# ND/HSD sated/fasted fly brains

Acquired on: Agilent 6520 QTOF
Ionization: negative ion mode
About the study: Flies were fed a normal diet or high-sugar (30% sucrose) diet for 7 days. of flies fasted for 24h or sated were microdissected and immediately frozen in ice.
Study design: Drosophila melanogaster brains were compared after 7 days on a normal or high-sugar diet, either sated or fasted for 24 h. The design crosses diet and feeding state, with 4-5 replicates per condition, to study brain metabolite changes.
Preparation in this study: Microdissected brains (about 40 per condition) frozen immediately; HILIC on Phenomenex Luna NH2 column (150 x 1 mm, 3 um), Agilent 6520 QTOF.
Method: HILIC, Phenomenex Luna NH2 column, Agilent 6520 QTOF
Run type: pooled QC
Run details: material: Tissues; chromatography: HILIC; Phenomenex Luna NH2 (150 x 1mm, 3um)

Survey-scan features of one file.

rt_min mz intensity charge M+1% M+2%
3.40 718.537 9.1e2 - - -
3.40 812.572 8.9e2 - - -
3.40 336.900 7.5e2 - - -
3.40 304.063 7.2e2 - - -
3.40 615.534 6.8e2 1 49 -
3.42 508.336 8.6e2 - - -
3.42 122.967 7.8e2 - - -
3.42 814.586 7.3e2 1 72 -
3.42 737.587 6.7e2 - - -
3.44 156.950 1.3e3 - - -
3.47 502.289 1.8e3 - - -
3.47 254.957 7.5e2 - - -
3.47 94.980 7.0e2 - - -
3.49 760.546 1.3e3 1 42 -
3.49 690.552 1.0e3 - - -
3.49 580.268 7.3e2 - - -
3.50 538.264 8.8e2 - - -
3.50 600.515 7.8e2 - - -
3.52 536.248 1.6e3 - - -
3.52 560.294 1.1e3 - - -
3.52 326.105 7.4e2 - - -
3.52 666.054 7.2e2 - - -
3.54 516.249 1.2e3 - - -
3.55 1002.915 1.4e3 - - -
3.55 578.257 1.1e3 - - -
3.55 794.503 9.1e2 1 51 -
3.57 767.521 1.8e3 - - -
3.57 576.240 1.1e3 - - -
3.57 552.226 1.1e3 1 32 38
3.57 490.354 8.7e2 - - -
3.59 558.276 1.3e3 - - -
3.59 955.574 8.0e2 1 69 -
3.60 1000.919 1.4e3 - - -
3.60 501.275 1.3e3 - - -
3.60 514.236 1.0e3 1 32 -
3.62 768.532 1.7e3 - - -
3.62 534.238 1.4e3 1 35 -
3.62 464.283 1.2e3 - - -
3.62 490.279 1.2e3 - - -
3.64 545.470 8.0e2 - - -
